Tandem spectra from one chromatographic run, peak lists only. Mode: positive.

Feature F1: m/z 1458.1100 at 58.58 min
339.365:14.6
390.417:33.8
391.352:21.9
587.753:11.7
588.746:11.3
728.730:52.8
729.793:100.0
730.825:58.3
978.052:15.8
979.143:27.8

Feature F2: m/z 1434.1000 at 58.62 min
564.794:48.8
703.944:63.6
704.880:62.2
705.873:67.7
728.871:61.2
729.945:78.1
730.813:69.3
731.893:100.0
732.888:53.5
954.262:57.5

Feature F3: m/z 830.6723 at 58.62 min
184.129:9.3
645.808:13.3
689.809:100.0
772.853:10.2
812.912:6.7

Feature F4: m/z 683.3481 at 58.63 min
310.174:3.3
340.169:19.5
442.487:3.2
584.761:3.9
627.702:3.6
664.979:18.8
666.430:100.0

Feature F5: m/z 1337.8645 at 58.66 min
566.837:15.5
631.020:19.2
770.956:24.8
772.260:16.4
772.952:100.0
973.020:15.6
1247.571:27.1
1267.014:37.9
1295.302:15.9
1319.745:17.0

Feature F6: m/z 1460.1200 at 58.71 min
588.862:22.7
617.727:24.4
729.068:51.1
729.851:85.8
730.868:100.0
731.841:97.5
732.870:32.8
979.299:31.5
980.202:48.3
981.233:43.3

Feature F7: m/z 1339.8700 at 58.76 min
568.875:15.0
772.979:100.0
773.978:63.4
774.980:19.9
973.955:14.3
1089.919:15.9
1178.481:8.2
1190.236:19.5
1278.441:7.5
1322.672:10.7

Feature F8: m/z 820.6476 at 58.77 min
104.107:7.9
184.073:100.0
255.231:63.3
283.263:64.2
311.294:56.4
820.640:8.4

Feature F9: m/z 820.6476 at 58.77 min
184.094:25.3
255.305:66.3
283.319:84.5
311.378:100.0
634.870:14.2
635.775:49.5
679.802:49.8
762.917:18.0
777.829:8.4
802.854:45.6

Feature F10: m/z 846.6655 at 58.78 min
104.107:59.2
184.073:100.0
283.260:4.2
309.278:6.5
572.171:3.3
661.609:8.7
846.654:25.2

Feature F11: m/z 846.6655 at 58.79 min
659.878:15.4
660.876:20.8
661.896:100.0
705.904:6.7
788.135:4.5
788.904:36.3
829.024:11.3

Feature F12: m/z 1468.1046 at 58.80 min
390.461:26.0
599.744:18.9
720.866:17.2
721.872:29.6
728.716:82.2
740.836:100.0
746.982:12.2
747.948:26.7
951.107:9.4
988.997:17.9

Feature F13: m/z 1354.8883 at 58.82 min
566.834:10.4
568.853:5.7
746.861:14.0
747.856:14.9
786.908:10.1
788.015:10.6
788.948:100.0
789.920:47.5
1294.716:10.2
1337.448:5.1

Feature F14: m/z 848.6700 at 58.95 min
184.137:99.8
185.127:17.6
309.383:20.5
661.939:13.1
663.950:37.1
763.926:13.3
789.869:97.1
790.886:94.6
831.055:100.0
832.016:15.2

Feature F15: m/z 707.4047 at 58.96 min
184.179:13.9
322.235:36.7
350.680:5.5
564.799:6.7
565.778:42.0
566.851:11.2
587.742:10.4
609.795:15.4
688.998:10.6
690.468:100.0

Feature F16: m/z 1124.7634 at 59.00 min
502.611:29.0
538.546:81.8
606.721:23.8
800.951:78.1
963.324:45.5
974.991:35.2
1004.328:37.7
1066.235:49.1
1067.288:42.9
1107.236:100.0

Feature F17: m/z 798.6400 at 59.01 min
184.133:86.0
184.784:12.6
655.861:6.4
656.873:12.0
657.836:100.0

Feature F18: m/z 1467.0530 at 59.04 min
720.845:100.0
721.739:54.4
735.048:33.0
746.870:62.4
747.812:14.1
861.719:16.5
1253.390:16.4
1371.065:18.9
1391.888:15.1
1408.652:35.3

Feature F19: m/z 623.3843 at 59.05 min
399.135:6.2
455.197:37.5
511.260:100.0
567.322:16.3

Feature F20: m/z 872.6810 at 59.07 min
184.145:14.9
262.268:5.8
685.922:7.6
687.107:8.2
687.911:100.0
813.006:6.0
814.933:39.6
841.325:5.6
855.023:22.4
855.873:6.7

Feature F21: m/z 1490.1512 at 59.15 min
579.741:42.1
629.742:100.0
630.598:6.1
702.738:5.5
720.787:35.8
744.889:15.4
760.815:10.1
770.769:81.6
788.821:29.8
1234.106:5.1

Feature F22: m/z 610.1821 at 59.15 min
149.045:22.3
221.084:32.8
239.095:20.6
281.051:15.2
285.010:49.0
299.062:30.1
355.070:100.0
400.985:13.0
415.037:9.4
418.995:11.2

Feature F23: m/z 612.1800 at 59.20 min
149.045:23.5
221.084:31.0
239.094:19.8
285.009:27.4
287.006:18.7
299.061:22.2
301.059:15.5
355.069:67.1
356.070:41.4
357.067:100.0

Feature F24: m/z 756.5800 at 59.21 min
146.983:8.5
184.073:100.0
365.305:54.4
366.308:99.0
367.311:62.0
391.279:9.6
392.281:9.2
625.366:6.0
664.989:7.0
756.570:6.1

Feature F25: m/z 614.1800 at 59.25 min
149.045:26.9
221.084:23.4
223.080:24.4
285.009:22.3
287.006:52.0
301.059:29.5
356.070:26.2
357.067:100.0
358.068:40.3
359.065:63.0

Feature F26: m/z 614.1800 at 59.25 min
283.177:5.5
355.170:19.8
356.191:35.3
357.208:100.0
358.188:49.9
359.175:64.1
375.300:4.9
581.323:11.8
595.944:7.0
597.190:9.9

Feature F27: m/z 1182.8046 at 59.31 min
311.670:43.8
580.566:32.9
696.960:100.0
859.101:92.2
1020.092:35.6
1021.016:58.2
1036.910:28.1
1068.891:32.6
1165.180:77.9
1166.137:38.8

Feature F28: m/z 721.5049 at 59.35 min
184.186:100.0
185.107:23.4
579.821:7.8
580.838:53.0
581.790:31.6
663.661:77.0
677.827:7.3
703.780:10.1
705.241:8.0
705.887:10.2

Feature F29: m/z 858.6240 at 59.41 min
195.118:18.8
196.198:100.0
246.098:5.4
603.770:3.5
673.810:21.4
717.990:4.3

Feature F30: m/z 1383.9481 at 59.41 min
325.062:34.9
569.425:41.8
886.886:32.6
903.056:90.1
1006.383:51.8
1028.453:31.7
1193.982:32.1
1212.296:40.0
1275.575:34.8
1279.136:100.0

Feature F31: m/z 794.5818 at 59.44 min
187.179:5.2
589.970:7.7
609.833:14.8
653.761:38.5
663.632:19.0
671.758:8.1
735.829:100.0
751.172:8.9
751.828:68.9
752.548:7.1

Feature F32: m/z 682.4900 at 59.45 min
269.263:5.9
398.441:8.2
423.491:17.3
536.357:7.9
549.685:9.4
622.921:18.6
626.635:12.2
664.087:7.1
664.869:24.4
665.821:100.0

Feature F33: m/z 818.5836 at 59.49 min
156.138:100.0
184.073:34.5
185.076:12.1
186.077:8.9
495.251:3.1

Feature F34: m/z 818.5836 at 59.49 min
184.230:13.0
186.238:4.7
607.671:3.8
632.175:3.7
632.905:8.5
633.804:100.0
663.663:98.4
664.694:3.0
677.873:7.1
775.904:6.7

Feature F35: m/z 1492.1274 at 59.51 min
605.794:100.0
606.792:73.5
746.785:66.7
747.805:47.0

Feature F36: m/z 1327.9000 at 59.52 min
384.325:9.7
495.467:16.1
496.517:30.3
552.590:29.0
607.531:20.7
608.673:27.7
609.616:12.7
663.800:53.0
664.793:100.0
665.878:51.8

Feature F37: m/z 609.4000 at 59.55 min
440.207:12.8
441.208:18.5
495.260:8.9
496.268:47.7
497.271:100.0
552.328:7.6
553.333:38.4
609.396:3.8

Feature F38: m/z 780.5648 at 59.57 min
390.480:73.8
418.462:7.7
639.860:100.0
640.592:7.6
663.766:17.1
664.747:7.4
665.715:14.7
722.707:7.2
762.109:16.7
762.905:15.1

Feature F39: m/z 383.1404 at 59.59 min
327.206:100.0
327.863:10.8

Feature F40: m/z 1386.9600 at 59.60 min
788.793:50.9
789.934:81.1
850.681:22.0
917.987:25.4
963.984:41.8
973.539:33.5
1201.770:32.5
1316.184:100.0
1363.930:26.5
1384.162:43.4

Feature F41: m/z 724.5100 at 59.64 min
560.718:7.0
583.803:9.2
600.921:15.3
625.737:8.3
663.863:55.9
664.791:100.0
665.725:96.0
667.479:12.5
668.842:7.6
681.764:96.5

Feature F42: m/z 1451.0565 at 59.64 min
605.906:67.5
606.801:73.0
607.734:100.0
703.648:28.8
704.923:32.1
746.864:36.4
747.995:28.5
749.797:60.3
1216.854:13.4
1349.003:70.2

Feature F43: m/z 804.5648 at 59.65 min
605.750:3.9
607.566:3.6
619.829:4.9
663.604:100.0
664.492:3.4
746.753:15.0
755.471:10.2

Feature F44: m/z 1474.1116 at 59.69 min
364.428:6.8
587.803:9.1
605.763:98.9
606.776:100.0
728.666:38.7
729.813:46.0
746.746:67.7
747.745:59.9
996.216:9.5
998.285:8.7

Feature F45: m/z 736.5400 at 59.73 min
184.073:67.0
185.076:15.4
186.077:5.9
227.199:4.6
266.284:100.0
292.299:50.8
495.264:7.2
551.321:11.6
552.328:3.9
607.386:6.1

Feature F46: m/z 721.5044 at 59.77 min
182.988:12.1
184.183:100.0
358.425:12.2
399.789:6.0
482.692:7.0
489.556:4.7
530.296:8.1
579.914:7.8
663.823:14.7
664.637:4.5

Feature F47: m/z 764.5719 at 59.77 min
184.144:100.0
186.163:11.5
579.724:35.0
583.777:8.8
584.949:19.1
623.741:10.7
663.749:52.2
664.816:27.0
665.751:66.5
706.811:5.6

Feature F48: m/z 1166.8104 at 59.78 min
604.833:64.6
608.941:34.5
681.036:71.6
828.795:57.6
843.049:71.2
928.920:40.0
1005.190:100.0
1007.222:26.3
1069.398:25.4
1108.517:44.3

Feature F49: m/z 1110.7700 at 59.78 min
327.820:17.9
465.338:16.7
507.280:22.0
600.513:16.8
690.693:14.4
757.713:13.7
999.877:13.9
1059.551:16.0
1068.980:30.5
1093.217:100.0

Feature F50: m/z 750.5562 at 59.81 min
184.150:10.6
390.393:9.9
607.098:9.6
607.853:15.5
609.144:22.5
609.866:100.0
610.753:10.2
663.690:76.1
707.840:34.8
733.083:13.9

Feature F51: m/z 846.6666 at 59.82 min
591.866:10.5
659.811:5.3
660.968:16.3
661.862:100.0
705.843:5.6
787.920:3.7
788.970:33.0
828.977:13.3

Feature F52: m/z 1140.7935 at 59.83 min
311.365:50.1
637.033:27.7
654.912:71.3
718.827:27.8
786.861:16.7
817.654:19.0
979.208:100.0
1062.610:17.0
1081.974:16.5
1123.104:65.5

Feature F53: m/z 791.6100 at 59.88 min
184.073:100.0
185.077:32.3
186.077:25.7
187.080:3.8

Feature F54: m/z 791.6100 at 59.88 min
184.194:18.9
185.161:7.0
186.175:6.5
605.883:10.3
606.797:100.0

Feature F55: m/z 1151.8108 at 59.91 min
388.397:12.5
541.358:18.1
664.979:16.8
665.973:100.0
772.798:25.0
857.733:10.3
963.150:21.4
1028.842:12.4
1038.479:15.6
1134.279:53.0

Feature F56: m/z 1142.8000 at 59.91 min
657.122:100.0
728.798:32.5
755.623:48.1
763.865:29.3
772.856:35.6
864.985:49.4
955.823:48.6
981.098:82.6
1006.397:39.8
1125.190:30.3

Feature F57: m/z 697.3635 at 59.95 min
322.688:5.5
340.183:30.6
678.326:3.7
678.954:7.0
680.384:100.0

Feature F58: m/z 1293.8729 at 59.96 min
678.306:47.0
714.443:46.5
826.842:65.4
880.981:55.0
1037.814:63.3
1062.064:74.9
1067.803:48.5
1091.312:100.0
1094.109:45.4
1233.621:48.0

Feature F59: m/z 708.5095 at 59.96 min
184.073:9.2
439.202:5.3
495.265:68.9
551.328:100.0
607.391:60.1
663.454:11.0

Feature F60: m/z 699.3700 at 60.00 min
340.269:9.3
341.206:9.1
342.312:15.6
365.431:3.1
567.817:4.2
679.978:5.1
681.052:16.0
681.855:32.5
682.582:100.0

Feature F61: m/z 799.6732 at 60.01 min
184.105:100.0
185.115:5.1
658.807:19.8
781.905:24.5

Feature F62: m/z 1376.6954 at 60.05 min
515.618:38.5
539.695:26.4
720.764:40.5
891.771:49.1
1010.322:35.5
1079.141:65.3
1140.636:75.1
1178.664:29.1
1202.551:30.7
1341.195:100.0

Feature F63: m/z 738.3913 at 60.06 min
120.966:9.8
164.008:18.9
266.284:100.0
267.287:93.5
268.291:8.7
292.302:4.6
293.302:5.1
311.295:4.7
575.538:4.1
695.496:10.4

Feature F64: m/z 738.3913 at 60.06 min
400.468:4.0
459.523:4.2
597.828:4.0
663.742:12.2
678.784:4.9
695.190:8.8
695.833:100.0
720.849:7.6
728.911:3.1

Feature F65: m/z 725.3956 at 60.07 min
364.441:100.0
388.382:4.7
608.888:9.1
627.856:5.9
628.912:4.1
669.802:8.0
681.684:3.3
682.740:9.4
707.871:7.7
708.817:30.4

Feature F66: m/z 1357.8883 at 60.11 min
669.198:35.2
772.944:31.3
788.903:34.2
789.945:79.2
1044.632:23.5
1051.111:23.5
1067.087:100.0
1155.221:36.8
1165.923:27.3
1340.278:61.5

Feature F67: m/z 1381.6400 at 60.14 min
135.063:19.6
145.883:20.2
184.072:32.2
526.830:21.5
807.212:20.7
1015.749:100.0
1148.447:22.6
1177.775:31.7
1298.378:40.0
1298.875:44.5

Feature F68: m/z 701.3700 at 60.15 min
341.135:4.8
342.216:29.6
343.214:17.7
344.166:7.4
364.385:17.5
643.566:4.8
645.767:22.6
682.958:36.0
683.879:57.0
684.529:100.0

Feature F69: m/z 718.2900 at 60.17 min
184.073:100.0
325.274:5.8
326.277:5.6
339.289:25.9
340.293:30.3
353.305:4.7
354.307:6.9
378.276:4.0
379.280:4.0

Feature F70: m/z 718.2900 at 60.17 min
184.113:28.5
340.417:24.7
364.387:17.2
365.414:19.3
378.405:100.0
379.434:96.8
392.475:22.6
393.435:24.5
577.738:52.1
699.806:41.4

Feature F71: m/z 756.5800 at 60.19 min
363.838:8.1
366.452:100.0
394.475:8.2
615.821:46.8
737.837:8.5
738.849:82.6

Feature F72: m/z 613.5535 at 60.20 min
445.432:14.1
468.755:10.4
469.742:11.1
496.782:9.7
501.512:14.7
539.877:11.9
557.564:53.3
577.874:10.4
594.904:54.1
595.800:100.0

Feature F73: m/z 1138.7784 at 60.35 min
504.673:21.4
552.560:35.3
635.019:23.1
656.110:24.9
849.448:23.0
1079.399:37.7
1095.420:21.9
1120.286:28.6
1121.352:100.0
1122.488:21.0

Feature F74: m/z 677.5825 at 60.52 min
365.444:9.5
565.647:7.6
617.896:12.4
619.933:4.5
621.616:100.0
642.873:6.4
645.826:17.8
658.922:10.0
659.807:50.4
660.909:23.4

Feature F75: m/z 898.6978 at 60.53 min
338.274:8.4
603.740:12.5
643.880:20.0
713.942:100.0
839.063:15.4
839.987:28.0
840.958:52.9
880.369:14.8
881.035:48.6
882.126:18.1

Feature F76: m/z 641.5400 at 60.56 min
283.302:29.1
303.371:3.5
340.196:4.3
359.395:9.1
585.706:6.3
604.941:4.6
605.889:5.0
622.871:22.3
623.810:100.0
624.527:18.2

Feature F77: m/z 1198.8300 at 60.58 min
712.893:56.3
745.710:53.0
750.966:60.5
1008.951:47.4
1037.004:78.6
1037.965:46.9
1145.552:58.0
1153.439:46.1
1180.792:100.0
1181.519:75.7

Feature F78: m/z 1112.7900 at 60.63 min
452.333:16.1
496.336:14.0
498.652:18.0
625.910:20.3
635.669:27.8
676.957:16.1
785.980:33.8
806.711:15.2
1080.526:18.0
1095.223:100.0

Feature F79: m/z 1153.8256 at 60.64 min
461.531:37.9
498.526:73.7
552.569:28.7
604.847:37.8
667.958:50.6
668.886:100.0
831.087:60.4
993.135:50.4
1120.212:29.4
1137.131:57.2

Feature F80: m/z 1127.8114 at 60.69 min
605.791:36.6
641.878:23.7
737.630:24.5
789.106:43.0
819.627:22.7
890.174:23.6
987.070:33.4
1030.117:30.3
1068.314:31.3
1109.766:100.0

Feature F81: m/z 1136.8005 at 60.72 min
550.621:23.0
558.256:25.6
612.796:25.0
650.603:100.0
752.670:42.6
853.813:21.4
974.962:54.2
1091.177:23.3
1104.750:59.0
1119.302:50.0

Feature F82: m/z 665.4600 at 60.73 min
552.563:7.9
553.539:4.2
607.785:12.2
608.669:100.0
609.550:58.8
610.183:3.2

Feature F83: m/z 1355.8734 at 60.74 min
505.859:38.7
768.843:44.1
791.096:53.4
878.017:28.3
999.818:29.2
1046.064:35.7
1065.145:95.1
1065.880:37.4
1218.352:30.9
1338.410:100.0

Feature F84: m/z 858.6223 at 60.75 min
184.135:11.8
673.844:100.0
717.854:21.7
800.896:7.3
840.990:6.3

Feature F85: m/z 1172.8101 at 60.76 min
588.734:23.8
667.830:14.9
668.872:44.5
686.799:100.0
849.148:27.5
978.395:17.4
1010.886:66.2
1092.147:14.4
1118.808:14.3
1155.297:71.8

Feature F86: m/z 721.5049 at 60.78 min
184.118:99.9
185.115:41.2
621.626:26.0
663.082:17.4
663.812:100.0
664.836:25.2
676.772:24.6
677.747:81.3
704.867:45.5
705.975:22.6

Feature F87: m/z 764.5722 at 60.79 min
100.112:4.0
102.128:10.7
184.073:100.0
185.077:18.8
186.078:11.8
292.300:5.4
293.301:5.7
365.341:59.9
665.453:3.8

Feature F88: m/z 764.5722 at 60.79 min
184.151:52.4
185.165:17.8
579.710:33.4
623.819:14.6
635.707:11.6
663.686:33.8
664.746:30.6
665.767:100.0
721.771:30.5
746.933:16.8

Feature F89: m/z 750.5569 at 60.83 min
607.701:14.7
609.928:28.5
661.966:12.0
663.901:98.9
668.575:18.2
671.954:12.1
687.825:15.3
707.802:100.0
732.002:14.4
733.038:43.9

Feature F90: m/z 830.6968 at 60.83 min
184.119:100.0
646.906:7.9
667.983:3.2
668.835:7.3
669.861:17.5
773.829:5.4
814.045:14.8

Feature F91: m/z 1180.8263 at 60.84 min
461.468:18.1
582.769:17.3
594.635:15.1
608.664:16.9
676.912:33.3
695.055:100.0
838.883:24.4
1123.556:29.0
1144.521:28.8
1163.362:86.4

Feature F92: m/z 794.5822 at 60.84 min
120.966:23.8
146.982:12.8
164.008:67.3
184.073:100.0
368.355:12.4
369.356:14.4
631.566:45.3
653.547:68.8
735.529:11.7
751.520:11.5

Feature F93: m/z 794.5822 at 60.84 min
528.509:5.0
609.851:5.6
632.943:4.8
639.874:19.9
653.813:88.3
696.898:5.1
734.947:7.2
735.832:65.0
751.809:100.0
776.943:10.6

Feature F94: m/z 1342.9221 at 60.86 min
284.914:32.8
293.117:45.2
596.839:41.7
704.809:27.2
1052.166:100.0
1306.599:27.6
1307.227:48.4
1324.615:50.3
1325.558:48.8
1333.650:25.7

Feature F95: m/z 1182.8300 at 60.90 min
422.409:47.2
613.757:29.9
696.082:30.8
697.068:55.7
851.777:29.0
859.121:41.2
967.265:41.2
1020.110:100.0
1042.263:31.4
1165.334:90.2

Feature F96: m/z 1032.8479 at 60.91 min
307.262:26.8
352.347:22.4
422.658:30.7
430.667:73.6
694.729:46.2
804.779:26.5
959.558:24.2
976.884:54.2
978.932:21.6
1015.236:100.0

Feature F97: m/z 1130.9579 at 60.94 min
252.268:12.5
264.268:100.0
278.284:8.6
282.279:13.1
292.299:19.6
310.310:3.1
626.621:6.3
628.639:7.7
644.632:8.8

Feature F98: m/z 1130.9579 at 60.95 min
614.933:4.1
626.812:69.0
628.871:9.3
644.849:100.0
645.622:3.5
806.963:18.0
969.028:41.8

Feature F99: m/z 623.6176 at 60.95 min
565.740:100.0
566.671:6.7
567.567:14.5
604.921:35.7
605.828:38.3
606.738:12.5

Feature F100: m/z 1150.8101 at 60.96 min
339.897:41.4
409.024:60.2
538.505:100.0
546.618:38.7
627.937:76.0
664.880:41.6
988.105:51.4
989.194:39.5
1089.164:39.3
1133.279:81.6

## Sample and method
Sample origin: Homo sapiens
MS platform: LTQ Orbitrap Velos
Sample: material: primary human airway epithelial cells; method: lipidomics LC-MS/MS positive mode, HSS T3 column, LTQ Orbitrap Velos; treatment: mock infection; time: 48 h
Dataset: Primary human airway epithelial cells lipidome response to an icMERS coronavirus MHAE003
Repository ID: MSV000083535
